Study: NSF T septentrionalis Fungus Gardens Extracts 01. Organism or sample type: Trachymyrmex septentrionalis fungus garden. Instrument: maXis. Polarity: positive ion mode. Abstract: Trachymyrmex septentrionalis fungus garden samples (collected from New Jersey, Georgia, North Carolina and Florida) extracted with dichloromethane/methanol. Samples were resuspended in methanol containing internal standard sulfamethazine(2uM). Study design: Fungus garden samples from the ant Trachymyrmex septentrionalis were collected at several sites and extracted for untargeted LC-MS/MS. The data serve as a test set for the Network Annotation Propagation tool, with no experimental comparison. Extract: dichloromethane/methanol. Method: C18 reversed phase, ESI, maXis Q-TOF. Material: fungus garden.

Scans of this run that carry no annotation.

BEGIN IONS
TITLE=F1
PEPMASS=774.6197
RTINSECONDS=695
355.0755 18
453.2250 18
563.3937 14
706.4956 14
706.6323 100
707.6446 62
728.6127 16
770.6086 22
772.5604 15
772.5875 15
END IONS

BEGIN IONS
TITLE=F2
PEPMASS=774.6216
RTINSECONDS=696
184.0729 7
285.1042 7
429.2707 8
472.2548 6
706.6295 100
707.6285 35
708.6347 10
737.5061 7
770.5869 7
774.6313 9
END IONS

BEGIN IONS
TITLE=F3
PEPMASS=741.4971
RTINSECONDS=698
313.1972 3
389.2608 4
594.3871 5
627.5077 4
629.9125 3
657.4932 3
720.5312 6
738.5362 3
739.4811 4
741.4982 100
END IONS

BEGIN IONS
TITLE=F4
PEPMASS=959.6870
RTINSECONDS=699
241.1473 5
296.1763 5
309.2856 14
621.4679 11
681.4561 4
901.7245 100
901.8175 13
902.7291 50
903.7310 30
957.7261 9
END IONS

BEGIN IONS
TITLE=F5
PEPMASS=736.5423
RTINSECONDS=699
327.0814 13
453.2120 14
467.2440 11
579.3691 14
593.3821 57
594.3797 14
595.3950 11
599.5060 14
719.5146 100
720.5311 55
END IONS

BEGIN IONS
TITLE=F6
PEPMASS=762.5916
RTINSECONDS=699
184.0757 36
579.3608 90
580.3627 17
621.4748 14
650.4653 22
705.5029 100
706.5046 43
706.6293 50
760.5663 27
762.5915 57
END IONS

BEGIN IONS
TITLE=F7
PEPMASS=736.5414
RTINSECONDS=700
453.2120 17
551.3658 11
579.3601 24
593.3770 51
594.3918 17
603.4114 10
719.5167 100
720.5228 56
721.5114 21
733.5790 10
END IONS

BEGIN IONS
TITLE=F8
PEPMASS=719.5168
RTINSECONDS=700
327.0733 10
453.2191 32
454.2220 6
579.3611 100
580.3616 19
593.3834 9
594.3912 8
705.4998 96
706.5053 32
719.5187 12
END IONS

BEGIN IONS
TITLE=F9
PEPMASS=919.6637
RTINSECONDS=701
232.0466 12
307.2599 24
310.2794 25
312.1109 12
362.1867 13
370.1512 14
402.1835 14
750.5591 11
917.6373 15
919.6744 100
END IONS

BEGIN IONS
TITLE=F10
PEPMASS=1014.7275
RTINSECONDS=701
219.2089 9
249.1480 7
406.1855 11
407.1884 9
478.9624 8
884.5916 8
901.7307 9
955.7433 8
1012.7133 11
1014.7219 100
END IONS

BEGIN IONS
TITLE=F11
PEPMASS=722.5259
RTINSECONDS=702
327.0817 6
453.2218 31
454.2299 10
551.3206 5
579.3600 66
580.3659 24
705.4989 100
706.5018 48
707.5092 17
719.5182 9
END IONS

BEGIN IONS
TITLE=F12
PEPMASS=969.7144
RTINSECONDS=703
337.1801 11
428.2480 10
563.3725 10
616.5063 9
619.4824 11
621.5023 14
901.7288 100
902.7324 33
902.8262 24
903.7537 14
END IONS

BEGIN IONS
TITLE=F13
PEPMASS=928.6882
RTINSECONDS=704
222.0798 50
223.0327 50
223.0615 56
313.0861 55
337.1789 76
397.2166 50
444.2226 58
491.3708 72
924.6270 51
926.6781 100
END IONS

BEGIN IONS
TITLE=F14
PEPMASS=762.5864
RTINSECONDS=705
184.0733 20
262.1398 8
355.0637 8
538.3479 12
579.3621 14
605.4614 8
650.4592 37
705.5020 38
706.4927 37
762.5880 100
END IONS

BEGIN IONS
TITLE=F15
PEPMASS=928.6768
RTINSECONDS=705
219.2171 12
222.1269 13
295.0793 17
339.1625 11
355.0714 12
385.3670 12
599.5070 17
868.6632 17
926.6562 20
928.6839 100
END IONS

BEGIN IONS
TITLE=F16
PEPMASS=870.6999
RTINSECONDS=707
307.2648 65
308.2717 23
309.2805 100
310.2885 26
341.0110 12
366.7784 14
406.1845 12
429.2823 12
806.6448 12
842.5876 15
END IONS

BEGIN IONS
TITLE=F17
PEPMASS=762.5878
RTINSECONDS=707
362.1971 8
579.3564 11
606.4841 8
650.4642 56
651.4710 11
705.4962 24
706.5261 11
719.5192 9
761.0436 7
762.5858 100
END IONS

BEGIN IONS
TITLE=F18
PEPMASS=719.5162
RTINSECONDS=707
327.0696 18
453.2191 25
467.2291 13
579.3574 100
593.3765 32
594.3765 15
595.3735 10
705.5020 78
706.5024 32
719.5106 46
END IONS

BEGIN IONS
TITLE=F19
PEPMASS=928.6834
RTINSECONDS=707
267.0841 11
295.0815 18
296.0853 9
323.1122 8
342.1369 8
355.0733 17
429.0837 8
783.8852 8
926.6657 16
928.6820 100
END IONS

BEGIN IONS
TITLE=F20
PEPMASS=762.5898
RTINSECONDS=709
306.1283 14
520.3257 17
539.3400 10
579.3653 28
650.4655 29
651.4579 13
705.5018 18
760.5540 21
761.0526 10
762.5799 100
END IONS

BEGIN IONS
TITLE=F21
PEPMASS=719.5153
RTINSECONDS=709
328.0717 28
453.2196 87
579.3584 74
580.3583 35
593.3730 75
594.3826 29
705.4973 69
706.5024 40
716.5326 29
719.5145 100
END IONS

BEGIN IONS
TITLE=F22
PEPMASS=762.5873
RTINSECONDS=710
184.0726 21
356.0799 5
474.3278 5
538.3417 6
650.4640 31
651.4604 12
705.5016 9
719.5146 8
720.5208 7
762.5880 100
END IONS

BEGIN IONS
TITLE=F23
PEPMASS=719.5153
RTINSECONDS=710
453.2178 77
579.3607 100
593.3736 83
594.3890 53
705.5078 40
715.5139 30
716.5338 45
717.0120 27
717.4519 31
719.5170 86
END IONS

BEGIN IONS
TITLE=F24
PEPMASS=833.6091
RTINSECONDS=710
215.9873 8
267.0793 12
268.0870 12
285.0960 11
376.1828 8
449.2098 7
623.5041 8
705.4833 10
831.6356 38
833.6107 100
END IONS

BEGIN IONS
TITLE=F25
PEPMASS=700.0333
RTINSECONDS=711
297.2803 100
298.2803 38
355.0688 31
359.0287 27
389.2542 36
390.2756 38
446.1491 28
487.3267 41
546.3868 28
603.5173 28
END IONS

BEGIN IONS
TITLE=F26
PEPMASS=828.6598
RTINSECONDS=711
177.1622 19
239.0890 17
267.0851 30
268.0891 36
269.0908 20
285.0942 100
323.3021 23
335.2335 17
748.5430 19
769.6204 19
END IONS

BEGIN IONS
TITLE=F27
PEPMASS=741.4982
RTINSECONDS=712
311.2134 2
333.1745 2
594.3743 2
600.5432 2
720.5261 3
721.5274 3
723.5128 1
739.0197 3
739.4866 2
741.4972 100
END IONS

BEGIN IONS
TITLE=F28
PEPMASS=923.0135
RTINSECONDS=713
295.0807 15
313.0844 16
355.0739 17
357.0706 13
362.1583 39
380.1699 61
599.5072 13
606.3625 12
920.7541 18
923.0118 100
END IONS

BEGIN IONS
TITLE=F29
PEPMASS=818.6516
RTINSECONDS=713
240.1615 4
353.1357 6
439.3101 6
479.1197 5
482.2791 5
540.3553 4
660.5227 6
706.5222 20
707.5371 12
818.6493 100
END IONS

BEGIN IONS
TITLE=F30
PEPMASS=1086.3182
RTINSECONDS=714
237.0797 100
239.0976 35
299.0647 55
355.0702 64
356.0704 53
357.0658 39
371.1013 40
373.0933 29
429.0905 82
431.0974 36
END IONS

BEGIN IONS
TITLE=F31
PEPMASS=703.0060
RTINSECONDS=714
233.1769 21
297.2763 19
327.0745 15
429.2875 14
473.3032 15
488.3339 23
505.3334 15
685.5266 16
699.4355 26
703.0106 100
END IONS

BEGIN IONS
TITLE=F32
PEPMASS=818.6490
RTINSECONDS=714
306.1276 4
418.2521 5
446.2473 5
464.2588 3
549.3941 3
660.5132 4
706.5237 24
707.5435 5
708.5264 3
818.6523 100
END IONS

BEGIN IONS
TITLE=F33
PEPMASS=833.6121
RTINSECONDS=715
249.0730 18
267.0873 11
309.2786 21
719.4698 14
771.5685 10
830.1107 10
831.5975 43
831.7379 10
832.1039 12
833.6155 100
END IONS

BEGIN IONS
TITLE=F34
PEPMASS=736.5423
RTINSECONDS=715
215.1835 6
327.0855 6
453.2225 13
467.2285 5
579.3575 18
593.3823 28
594.3759 8
719.5153 100
720.5184 31
721.5200 8
END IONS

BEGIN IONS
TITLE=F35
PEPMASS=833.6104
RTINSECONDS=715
225.0509 9
249.0776 11
250.0764 11
261.2216 9
285.1063 10
309.2855 26
373.3676 9
460.1934 8
831.5897 41
833.6111 100
END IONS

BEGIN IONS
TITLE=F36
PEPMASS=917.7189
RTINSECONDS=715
264.2334 25
455.1781 26
599.4964 31
602.5532 25
826.0552 26
853.7040 31
914.6904 32
915.5793 27
915.6881 29
917.7314 100
END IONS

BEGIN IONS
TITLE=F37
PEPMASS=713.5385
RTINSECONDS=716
293.2007 55
324.3032 79
393.3029 46
487.3217 50
503.3218 70
503.3575 47
505.3399 100
525.3883 70
669.4958 52
711.5394 53
END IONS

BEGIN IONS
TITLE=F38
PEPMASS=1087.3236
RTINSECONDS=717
238.0890 23
281.0515 31
300.0588 22
355.0684 100
356.0682 40
357.0661 32
371.1165 22
372.1000 24
429.0818 41
445.1240 22
END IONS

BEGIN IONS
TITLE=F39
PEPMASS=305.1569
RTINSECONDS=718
191.1143 15
249.1006 13
303.1597 10
305.1605 100
END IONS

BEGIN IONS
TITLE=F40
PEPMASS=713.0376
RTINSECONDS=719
257.2269 26
317.2029 28
323.2881 100
325.3098 39
389.2531 49
429.2509 28
447.2965 31
505.3278 33
710.6486 30
711.5267 29
END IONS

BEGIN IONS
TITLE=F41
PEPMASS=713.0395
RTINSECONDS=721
317.2068 52
325.3091 35
331.2113 35
363.1888 54
373.2540 34
380.3331 35
447.3004 100
448.2993 34
482.3810 32
483.3183 44
END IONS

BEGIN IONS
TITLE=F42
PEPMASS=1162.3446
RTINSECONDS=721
237.0804 52
299.0619 47
355.0703 100
356.0680 33
357.0669 35
359.0289 45
371.1067 70
372.1010 32
429.0889 63
445.1195 35
END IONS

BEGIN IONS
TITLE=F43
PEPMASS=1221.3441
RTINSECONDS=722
299.0646 39
300.0593 29
355.0695 88
356.0692 74
359.0278 33
371.1017 100
372.1061 30
373.1002 27
429.0926 61
445.1138 34
END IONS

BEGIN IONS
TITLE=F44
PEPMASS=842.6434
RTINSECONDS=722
300.1125 5
439.2989 5
576.2499 6
713.4915 6
719.5111 5
730.5123 6
780.5690 6
784.4911 6
840.6430 15
842.6523 100
END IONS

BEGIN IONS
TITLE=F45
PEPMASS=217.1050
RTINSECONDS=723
174.0918 12
217.1057 100
END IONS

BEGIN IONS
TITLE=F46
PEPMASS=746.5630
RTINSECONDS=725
265.2496 9
603.5345 36
604.5363 21
633.4304 42
634.4417 11
635.4436 9
742.5051 10
743.4996 28
743.5963 8
746.5621 100
END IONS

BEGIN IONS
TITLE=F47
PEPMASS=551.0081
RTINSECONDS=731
291.9749 63
324.7899 71
341.1289 67
356.0817 67
376.0104 100
385.4659 93
431.9974 68
432.8293 77
436.1246 80
507.4363 69
END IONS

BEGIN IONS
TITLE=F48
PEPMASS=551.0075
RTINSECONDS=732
168.9409 100
375.9951 98
432.8499 57
433.4687 76
441.5126 54
462.9858 57
471.9869 80
498.4823 46
531.9630 50
545.9633 52
END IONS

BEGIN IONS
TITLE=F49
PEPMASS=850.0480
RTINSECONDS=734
191.1780 8
191.9131 10
422.7680 12
501.9613 9
527.7710 10
606.9247 8
748.1014 9
807.9951 100
809.0045 27
809.9858 15
END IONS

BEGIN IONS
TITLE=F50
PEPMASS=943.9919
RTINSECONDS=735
265.1466 8
361.1889 9
414.2835 8
420.1199 7
451.1568 7
616.6487 9
642.6401 7
747.0956 8
778.7352 7
943.9982 100
END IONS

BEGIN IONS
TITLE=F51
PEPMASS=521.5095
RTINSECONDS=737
209.1176 39
368.9651 40
395.4824 49
404.4908 49
411.8299 39
424.9666 42
442.4860 100
447.7777 55
474.2072 46
498.4873 60
END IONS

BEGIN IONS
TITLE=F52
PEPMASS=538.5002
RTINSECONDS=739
308.8041 60
314.8441 76
395.4857 59
422.7371 76
442.5126 77
451.4928 57
453.1869 78
498.4905 100
507.4834 67
509.7537 58
END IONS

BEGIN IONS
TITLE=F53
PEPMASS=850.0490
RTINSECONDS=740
221.0157 4
339.3589 3
462.8083 3
498.7684 5
544.8169 3
651.8226 4
786.4410 4
807.9985 100
809.0128 12
809.9987 10
END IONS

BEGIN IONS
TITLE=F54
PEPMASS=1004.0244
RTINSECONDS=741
235.8979 12
260.8770 16
329.9356 17
540.7232 12
608.8333 15
816.0529 12
835.5070 12
943.9945 100
944.8627 13
944.9925 29
END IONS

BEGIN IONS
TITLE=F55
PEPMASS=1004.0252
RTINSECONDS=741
316.8775 8
344.8769 8
666.5305 12
700.6347 11
794.9827 11
825.0584 10
929.0515 11
943.9841 100
945.0068 11
986.9218 9
END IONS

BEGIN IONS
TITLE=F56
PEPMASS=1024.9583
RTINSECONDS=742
922.0012 24
983.9287 100
984.9435 21
985.9439 20
1001.9470 98
1002.9483 38
1003.9440 32
1004.0059 18
1011.9264 37
1013.9615 15
END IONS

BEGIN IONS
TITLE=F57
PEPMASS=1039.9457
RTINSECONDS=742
248.9088 15
608.9526 20
779.9836 15
897.9871 17
912.8597 15
921.9843 17
977.9382 33
995.9686 20
1021.9243 65
1039.9500 100
END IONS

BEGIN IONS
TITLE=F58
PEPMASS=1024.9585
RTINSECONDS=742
944.0005 17
983.9057 19
983.9558 24
985.9349 25
1001.9399 100
1002.9476 20
1003.9464 37
1005.9736 22
1011.9306 14
1024.9587 15
END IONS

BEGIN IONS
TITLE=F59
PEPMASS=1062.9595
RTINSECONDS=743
488.2897 20
543.2409 26
972.8426 21
977.9228 21
995.9534 32
1014.8265 25
1021.9285 68
1037.9409 26
1039.9495 100
1040.9667 26
END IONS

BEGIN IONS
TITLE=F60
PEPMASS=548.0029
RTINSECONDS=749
215.9518 75
354.8394 69
383.8206 54
395.4709 100
433.9683 75
472.9751 53
484.9897 64
495.0589 53
501.2136 46
544.9330 53
END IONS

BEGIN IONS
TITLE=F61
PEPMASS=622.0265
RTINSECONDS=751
241.9452 10
288.7719 12
337.1035 12
421.7061 10
450.8553 11
504.8454 9
509.8229 10
519.0925 10
522.2025 10
622.0305 100
END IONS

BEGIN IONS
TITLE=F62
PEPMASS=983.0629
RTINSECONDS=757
355.3484 16
475.3952 14
534.8582 12
711.6534 12
865.9171 11
874.5613 16
921.1780 14
922.0108 100
943.9878 52
953.0467 16
END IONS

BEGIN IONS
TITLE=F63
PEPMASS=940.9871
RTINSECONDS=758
369.9406 33
377.4647 35
424.9872 54
480.4863 41
498.4928 37
507.4909 100
573.7440 37
606.6025 51
695.3090 73
811.2955 37
END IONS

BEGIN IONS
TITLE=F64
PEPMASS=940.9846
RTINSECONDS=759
395.2319 63
474.7672 95
596.5486 59
619.8171 62
682.7122 98
702.7671 55
710.0850 69
817.0076 57
827.7651 56
921.9888 100
END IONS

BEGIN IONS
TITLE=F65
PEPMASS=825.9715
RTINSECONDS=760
224.1058 19
289.0337 17
356.8635 14
451.1775 17
572.9622 15
597.8356 17
640.8343 14
822.0271 14
823.0338 21
825.9614 100
END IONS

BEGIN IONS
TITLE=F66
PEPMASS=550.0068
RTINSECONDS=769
233.9454 51
320.9171 81
340.9926 47
384.9669 89
422.0078 68
426.7833 90
448.7757 100
514.3030 68
526.9957 52
547.4512 68
END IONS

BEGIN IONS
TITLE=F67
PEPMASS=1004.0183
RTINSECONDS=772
372.9995 8
414.4414 5
481.8805 5
508.4947 7
540.5098 7
634.7813 6
658.7232 5
806.5856 5
943.9989 100
944.9971 12
END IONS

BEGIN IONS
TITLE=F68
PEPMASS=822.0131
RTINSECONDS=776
337.3624 100
360.8134 79
465.9821 47
484.8222 69
532.8785 75
534.9705 63
578.7394 60
604.8752 94
638.6423 72
822.0233 80
END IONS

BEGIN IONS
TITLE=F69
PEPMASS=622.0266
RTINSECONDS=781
289.9360 13
312.9101 9
328.9684 8
342.1224 11
418.3662 8
430.8671 11
457.9795 8
477.9892 13
612.0538 9
622.0292 100
END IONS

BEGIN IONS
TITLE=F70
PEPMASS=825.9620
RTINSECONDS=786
488.3908 14
500.7923 13
512.7706 16
584.0239 8
600.7238 12
618.9313 11
685.8079 11
732.9307 11
822.0067 20
825.9641 100
END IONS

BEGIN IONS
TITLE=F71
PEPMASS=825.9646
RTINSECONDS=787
238.9242 17
358.8904 13
418.9851 12
428.7921 12
516.8471 12
524.7734 12
532.7518 13
670.7709 10
708.8526 11
825.9767 100
END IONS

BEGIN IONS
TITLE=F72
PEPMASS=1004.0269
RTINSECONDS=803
455.3517 10
514.8173 8
570.4475 9
666.3679 9
728.3248 14
752.9240 8
759.7823 9
855.8508 10
944.0031 100
944.9689 11
END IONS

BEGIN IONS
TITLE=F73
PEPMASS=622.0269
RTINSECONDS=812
257.0331 16
331.9584 13
411.9919 18
438.8219 13
469.1585 12
475.8355 15
540.0128 18
561.8074 18
562.7437 12
622.0292 100
END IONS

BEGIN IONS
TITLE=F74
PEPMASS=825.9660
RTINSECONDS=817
310.2100 12
541.9544 12
580.7116 12
619.7406 12
636.8300 30
656.8622 13
665.0607 16
741.1786 13
822.0579 13
825.9638 100
END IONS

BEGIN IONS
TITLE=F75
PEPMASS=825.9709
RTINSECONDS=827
317.9672 8
528.0149 12
537.7213 11
565.9495 10
581.9394 14
599.2379 9
672.4885 8
676.6658 11
754.4077 9
825.9769 100
END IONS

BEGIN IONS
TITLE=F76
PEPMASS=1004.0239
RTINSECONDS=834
402.9825 9
530.0026 7
656.9066 7
677.9890 9
695.7721 7
774.6550 11
819.8362 7
832.7639 8
943.9959 100
944.9745 24
END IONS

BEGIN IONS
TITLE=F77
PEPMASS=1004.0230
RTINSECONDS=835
412.3440 4
414.4292 7
548.7599 6
657.9718 4
721.8956 5
821.1076 5
858.0120 5
922.0272 6
943.9941 100
944.9926 20
END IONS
